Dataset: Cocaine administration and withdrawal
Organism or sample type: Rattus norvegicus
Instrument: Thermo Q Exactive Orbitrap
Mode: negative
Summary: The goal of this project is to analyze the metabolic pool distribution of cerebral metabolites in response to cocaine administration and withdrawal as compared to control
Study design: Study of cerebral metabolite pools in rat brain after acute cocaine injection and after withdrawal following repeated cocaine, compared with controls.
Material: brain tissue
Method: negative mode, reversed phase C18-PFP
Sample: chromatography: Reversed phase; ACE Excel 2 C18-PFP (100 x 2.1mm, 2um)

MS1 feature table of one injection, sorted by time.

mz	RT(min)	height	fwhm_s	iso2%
915.3	5.02	1.2e4	3	-
904.2	5.02	1.1e4	5	-
879.1	5.02	1.1e4	2	-
575.1	5.02	1.0e4	2	-
859.5	5.02	1.0e4	2	-
217.2	5.02	1.0e4	2	-
430.4	5.02	9.7e3	2	-
377.4	5.02	9.1e3	2	-
473.0	5.02	8.7e3	2	-
512.8	5.02	8.4e3	2	-
504.5	5.02	7.8e3	5	-
903.2	5.02	7.1e3	2	-
960.4	5.02	6.4e3	6	-
631.4	5.02	6.4e3	5	-
267.2	5.03	3.6e4	2	-
447.1	5.03	3.1e4	2	-
211.1	5.03	2.3e4	2	-
995.4	5.03	2.0e4	3	22
539.3	5.03	1.2e4	3	-
753.2	5.03	1.0e4	3	-
500.9	5.03	9.4e3	3	-
505.3	5.03	9.1e3	2	-
212.3	5.03	8.9e3	2	-
597.3	5.03	8.3e3	4	-
596.6	5.03	8.1e3	2	-
702.7	5.03	7.9e3	2	-
629.3	5.03	6.9e3	3	-
215.3	5.03	6.9e3	4	-
829.5	5.03	6.8e3	3	-
235.2	5.03	4.6e4	2	-
316.2	5.03	4.1e4	2	-
341.3	5.03	3.5e4	2	-
449.2	5.03	2.7e4	2	-
299.2	5.03	1.9e4	3	-
999.3	5.03	1.4e4	3	-
127.1	5.03	8.1e3	2	-
828.2	5.03	7.7e3	3	-
373.2	5.03	6.7e3	6	-
488.3	5.03	6.2e3	3	-
962.3	5.04	9.5e3	5	-
929.9	5.04	8.6e3	4	-
934.7	5.04	7.4e3	4	-
780.1	5.04	7.0e3	6	-
527.3	5.04	6.7e3	9	-
353.3	5.04	6.6e3	2	-
607.4	5.05	2.4e4	3	-
265.3	5.05	1.8e4	2	-
914.2	5.05	1.6e4	3	-
509.4	5.05	1.5e4	2	-
417.1	5.05	1.4e4	5	-
531.4	5.05	1.2e4	3	-
959.5	5.05	9.4e3	3	-
511.3	5.05	9.0e3	5	-
537.2	5.05	7.7e3	3	-
406.4	5.05	7.2e3	7	-
627.3	5.05	6.9e3	5	-
985.5	5.05	6.7e3	3	-
961.4	5.05	6.6e3	2	-
416.2	5.05	6.2e3	3	-
840.5	5.05	2.2e4	2	-
923.5	5.05	1.6e4	3	-
358.1	5.05	9.5e3	2	-
913.4	5.05	8.5e3	6	-
386.3	5.05	8.0e3	4	-
794.9	5.05	6.8e3	3	-
540.1	5.05	6.4e3	6	-
998.4	5.05	6.2e3	2	-
921.7	5.06	1.8e4	3	-
352.9	5.06	1.5e4	1	-
206.3	5.06	1.3e4	3	-
436.7	5.06	1.2e4	3	-
560.4	5.06	9.5e3	3	-
330.5	5.06	8.8e3	4	-
289.0	5.06	6.9e3	3	-
535.2	5.06	6.5e3	4	-
946.4	5.06	6.3e3	7	-
695.9	5.06	6.1e3	5	-
194.1	5.07	3.2e4	2	-
797.8	5.07	1.4e4	2	-
923.8	5.07	1.4e4	3	-
291.2	5.07	1.3e4	6	-
888.2	5.07	1.2e4	5	-
658.3	5.07	1.0e4	1	-
149.1	5.07	8.2e3	3	-
767.1	5.07	7.3e3	2	-
986.0	5.07	6.5e3	4	-
427.3	5.07	6.4e3	6	-
653.2	5.07	6.2e3	6	-
463.0	5.07	3.9e4	2	-
185.1	5.07	2.7e4	2	24
239.2	5.07	2.0e4	2	-
383.1	5.07	1.6e4	2	-
413.2	5.07	1.4e4	2	-
953.8	5.07	9.4e3	3	-
502.7	5.07	8.0e3	2	-
525.3	5.08	1.9e4	2	-
385.3	5.08	1.4e4	2	-
851.6	5.08	1.1e4	3	-
494.3	5.08	9.9e3	2	-
547.2	5.08	7.5e3	4	-
621.4	5.08	6.7e3	4	-
655.3	5.08	6.6e3	4	-
557.3	5.08	6.3e3	9	-
495.3	5.08	6.2e3	7	-
209.2	5.09	2.6e4	2	-
517.3	5.09	1.6e4	3	-
910.5	5.09	1.4e4	2	-
479.3	5.09	1.4e4	3	-
382.3	5.10	1.8e4	3	-
966.6	5.10	1.7e4	4	-
968.0	5.10	1.2e4	3	-
412.4	5.10	1.1e4	3	-
398.4	5.10	8.3e3	4	-
396.2	5.10	7.9e3	4	-
994.6	5.10	6.6e3	4	-
763.4	5.10	6.2e3	3	-
265.2	5.10	1.8e4	3	-
983.3	5.10	1.8e4	3	-
487.1	5.10	1.1e4	2	-
929.1	5.10	1.0e4	3	-
810.9	5.10	1.0e4	5	-
488.1	5.10	9.2e3	4	-
356.6	5.10	9.1e3	4	-
440.4	5.10	8.4e3	4	-
852.1	5.10	6.7e3	4	-
725.4	5.10	6.3e3	7	-
812.8	5.10	6.1e3	3	-
315.3	5.11	4.4e4	2	-
900.6	5.11	2.3e4	3	-
349.2	5.11	1.4e4	2	-
430.4	5.11	1.2e4	3	-
976.3	5.11	1.1e4	3	-
705.1	5.11	9.9e3	3	-
845.3	5.11	7.8e3	2	-
550.3	5.11	6.3e3	5	-
293.2	5.12	3.7e4	6	-
301.1	5.12	2.9e4	3	-
463.2	5.12	2.2e4	2	-
892.5	5.12	1.8e4	3	-
965.2	5.12	1.3e4	3	-
975.0	5.12	1.3e4	3	-
432.2	5.12	9.3e3	3	-
973.3	5.12	7.9e3	2	-
944.4	5.12	7.9e3	4	-
819.3	5.12	6.4e3	3	-
441.1	5.12	6.4e3	4	-
329.3	5.12	4.5e4	2	-
288.2	5.12	2.0e4	3	-
703.3	5.12	1.4e4	2	-
233.2	5.12	1.4e4	2	-
362.3	5.12	8.8e3	2	-
996.3	5.12	8.6e3	4	-
426.3	5.12	6.9e3	2	-
586.4	5.12	6.6e3	6	-
896.9	5.12	6.2e3	4	-
498.4	5.13	3.1e4	2	-
337.2	5.13	2.0e4	3	-
950.5	5.13	1.5e4	4	-
764.6	5.13	1.3e4	2	-
461.3	5.13	1.1e4	3	-
475.3	5.13	1.0e4	2	-
688.7	5.13	6.9e3	2	-
744.3	5.13	6.7e3	3	-
679.2	5.14	3.5e4	2	-
290.2	5.14	3.4e4	2	-
612.4	5.14	1.7e4	2	-
873.1	5.14	1.2e4	2	-
741.0	5.14	1.2e4	5	-
914.2	5.14	1.2e4	2	-
722.3	5.14	1.1e4	3	-
987.9	5.14	1.0e4	3	-
740.1	5.14	1.0e4	3	-
941.2	5.14	9.5e3	3	-
991.5	5.14	8.2e3	2	-
755.1	5.14	8.0e3	2	-
903.8	5.14	7.2e3	3	-
369.3	5.14	6.9e3	4	-
588.5	5.14	6.8e3	4	-
448.4	5.14	4.4e4	2	-
701.1	5.14	1.7e4	3	-
416.2	5.14	1.2e4	2	-
408.3	5.14	1.0e4	2	-
857.7	5.14	1.0e4	2	-
348.3	5.14	1.0e4	2	-
715.3	5.14	9.8e3	3	-
672.4	5.14	6.8e3	6	-
721.3	5.14	6.6e3	3	-
319.3	5.15	4.0e4	7	-
457.3	5.15	3.5e4	2	-
267.2	5.15	3.1e4	2	-
475.0	5.15	2.8e4	3	-
402.2	5.15	2.4e4	2	-
320.2	5.15	1.6e4	3	-
717.2	5.15	1.5e4	2	-
564.4	5.15	1.4e4	2	-
101.0	5.15	1.3e4	13	-
977.9	5.15	9.3e3	3	-
832.6	5.15	8.7e3	3	-
759.2	5.15	7.0e3	2	-
585.4	5.15	6.4e3	4	-
911.7	5.15	6.1e3	3	-
805.5	5.15	6.1e3	6	-
957.4	5.16	2.1e4	5	-
632.6	5.16	1.2e4	5	-
460.3	5.16	8.8e3	5	-
335.3	5.16	8.7e3	5	-
502.4	5.16	8.5e3	5	-
808.1	5.16	8.3e3	2	-
654.2	5.16	7.6e3	4	-
902.3	5.16	7.0e3	3	-
352.3	5.16	6.8e3	2	-
673.4	5.16	6.3e3	5	-
806.5	5.16	6.3e3	2	-
470.8	5.16	4.0e4	2	-
512.8	5.16	3.5e4	2	-
749.5	5.16	3.4e4	2	-
470.3	5.16	3.1e4	3	-
203.2	5.16	2.5e4	3	-
446.5	5.16	2.4e4	1	-
886.6	5.16	2.1e4	2	-
381.3	5.16	1.5e4	3	-
473.6	5.16	1.4e4	5	-
814.8	5.16	1.3e4	2	-
342.5	5.16	1.3e4	3	-
999.7	5.16	1.2e4	1	-
578.3	5.16	9.4e3	3	-
667.4	5.16	9.3e3	1	-
489.2	5.16	9.0e3	8	-
869.0	5.16	8.6e3	3	-
676.3	5.16	8.2e3	3	-
757.9	5.16	7.3e3	4	-
732.6	5.16	6.9e3	5	-
787.4	5.17	1.4e4	2	-
880.4	5.17	1.2e4	2	-
484.4	5.17	1.1e4	2	-
802.3	5.17	9.4e3	6	-
236.3	5.17	8.8e3	3	-
815.3	5.17	7.7e3	3	-
960.2	5.17	7.1e3	1	-
622.3	5.17	6.3e3	3	-
376.3	5.17	6.3e3	4	-
175.2	5.17	6.3e3	3	-
181.2	5.17	6.1e3	3	-
504.6	5.17	6.1e3	3	-
705.1	5.18	4.1e4	1	-
914.7	5.18	3.3e4	2	-
385.2	5.18	3.1e4	2	-
747.3	5.18	1.6e4	3	-
928.4	5.18	1.5e4	3	-
768.1	5.18	1.1e4	5	-
783.0	5.18	7.9e3	5	-
770.0	5.18	6.2e3	3	-
865.5	5.18	6.2e3	4	-
967.1	5.18	2.4e4	3	-
766.4	5.18	2.3e4	2	-
957.2	5.18	2.2e4	4	-
628.3	5.18	1.1e4	4	-
977.5	5.18	1.1e4	2	-
522.4	5.18	1.0e4	5	-
432.5	5.18	1.0e4	3	-
649.5	5.18	9.8e3	3	-
531.2	5.18	9.1e3	2	-
979.3	5.18	8.6e3	4	-
716.0	5.18	8.0e3	3	-
482.3	5.18	7.0e3	3	-
424.2	5.18	6.7e3	3	-
163.1	5.18	6.4e3	4	-
709.0	5.18	6.1e3	4	-
901.3	5.19	2.9e4	7	-
417.2	5.19	2.0e4	3	-
266.3	5.19	1.9e4	2	-
235.2	5.19	1.8e4	4	-
590.4	5.19	1.6e4	2	-
343.3	5.19	1.4e4	3	-
433.4	5.19	1.3e4	3	-
649.1	5.19	1.2e4	4	-
435.1	5.19	9.7e3	3	-
903.4	5.19	8.4e3	3	-
925.5	5.19	8.2e3	4	-
945.4	5.19	7.6e3	2	-
481.3	5.19	7.5e3	9	-
671.4	5.19	7.2e3	3	-
605.7	5.19	6.2e3	2	-
296.4	5.20	2.1e4	2	-
195.2	5.20	2.0e4	2	-
370.2	5.20	1.4e4	2	-
959.5	5.20	1.3e4	1	-
463.3	5.20	7.3e3	2	-
642.3	5.20	7.2e3	3	-
817.1	5.20	7.1e3	4	-
369.4	5.20	6.9e3	3	-
129.0	5.20	6.1e3	10	-
340.4	5.20	3.9e4	7	-
91.0	5.20	3.6e4	6	-
950.4	5.20	3.3e4	2	-
267.3	5.20	3.1e4	2	-
562.9	5.20	2.5e4	1	-
415.2	5.20	2.2e4	3	-
964.5	5.20	2.1e4	2	-
310.7	5.20	1.8e4	2	-
913.7	5.20	1.8e4	4	-
386.3	5.20	1.6e4	3	-
952.1	5.20	1.1e4	4	-
716.6	5.20	1.0e4	3	-
383.3	5.20	1.0e4	2	-
834.3	5.20	8.2e3	3	-
541.4	5.20	7.0e3	7	-
843.2	5.20	6.0e3	3	-
902.1	5.21	2.5e4	3	-
403.3	5.21	2.5e4	4	-
89.0	5.21	2.0e4	9	-
410.4	5.21	1.7e4	2	-
890.1	5.21	1.6e4	7	-
418.2	5.21	1.1e4	6	-
351.2	5.21	1.1e4	5	-
478.3	5.21	9.1e3	3	-
603.6	5.21	9.0e3	2	-
956.3	5.21	8.7e3	7	-
899.3	5.21	7.4e3	5	-
457.5	5.21	4.6e4	2	-
307.2	5.21	2.8e4	3	-
826.6	5.21	2.8e4	2	-
243.2	5.21	2.4e4	3	-
358.0	5.21	2.4e4	4	-
229.0	5.21	2.3e4	2	-
404.4	5.21	2.3e4	2	-
447.4	5.21	2.2e4	2	-
184.0	5.21	1.9e4	2	-
483.3	5.21	1.7e4	2	-
456.4	5.21	1.7e4	2	-
592.5	5.21	1.6e4	2	-
982.2	5.21	1.4e4	3	-
930.2	5.21	1.4e4	2	-
904.3	5.21	1.3e4	5	-
882.5	5.21	1.3e4	4	-
824.6	5.21	1.3e4	4	-
393.3	5.21	1.1e4	8	-
701.4	5.21	9.6e3	4	-
289.2	5.21	8.9e3	4	-
833.6	5.21	8.8e3	6	-
589.3	5.21	8.7e3	3	-
145.1	5.21	8.6e3	5	-
761.4	5.21	8.0e3	2	-
471.5	5.21	7.8e3	3	-
378.1	5.21	7.8e3	5	-
406.4	5.21	7.5e3	2	-
270.9	5.22	3.6e4	2	-
380.7	5.22	3.1e4	1	-
371.1	5.22	2.6e4	2	-
311.4	5.22	1.6e4	3	-
459.4	5.22	1.6e4	3	-
167.0	5.22	1.4e4	5	-
374.2	5.22	1.4e4	3	-
413.5	5.22	1.2e4	2	-
443.2	5.22	8.8e3	7	-
651.5	5.22	8.1e3	3	-
352.5	5.22	7.5e3	3	-
868.4	5.22	6.1e3	4	-
685.3	5.23	4.7e4	2	-
477.2	5.23	4.3e4	2	-
450.1	5.23	3.5e4	2	-
516.5	5.23	3.5e4	2	-
375.3	5.23	2.7e4	3	-
479.3	5.23	1.8e4	3	-
653.1	5.23	1.7e4	3	-
731.2	5.23	1.6e4	2	-
972.2	5.23	1.4e4	2	-
565.5	5.23	1.4e4	4	-
954.3	5.23	1.3e4	3	-
660.6	5.23	1.3e4	4	-
578.6	5.23	1.3e4	3	-
113.0	5.23	1.3e4	5	-
367.3	5.23	1.3e4	4	-
729.3	5.23	1.2e4	3	-
161.1	5.23	1.1e4	4	-
815.2	5.23	9.6e3	2	-
958.5	5.23	9.6e3	3	-
558.5	5.23	9.5e3	4	-
923.4	5.23	9.0e3	6	-
826.0	5.23	7.2e3	4	-
435.4	5.24	4.4e4	2	-
966.3	5.24	3.5e4	5	-
337.4	5.24	2.9e4	3	-
549.2	5.24	2.7e4	2	-
772.7	5.24	2.7e4	2	-
323.2	5.24	2.5e4	5	-
884.4	5.24	2.5e4	5	-
689.4	5.24	2.4e4	2	-
926.3	5.24	2.2e4	3	-
633.3	5.24	2.1e4	5	-
362.3	5.24	2.0e4	3	-
938.3	5.24	2.0e4	3	-
205.3	5.24	1.9e4	3	-
891.3	5.24	1.8e4	2	-
842.5	5.24	1.8e4	5	-
554.3	5.24	1.7e4	3	-
381.3	5.24	1.5e4	3	-
579.8	5.24	1.5e4	3	-
336.2	5.24	1.4e4	4	-
465.6	5.24	1.4e4	2	-
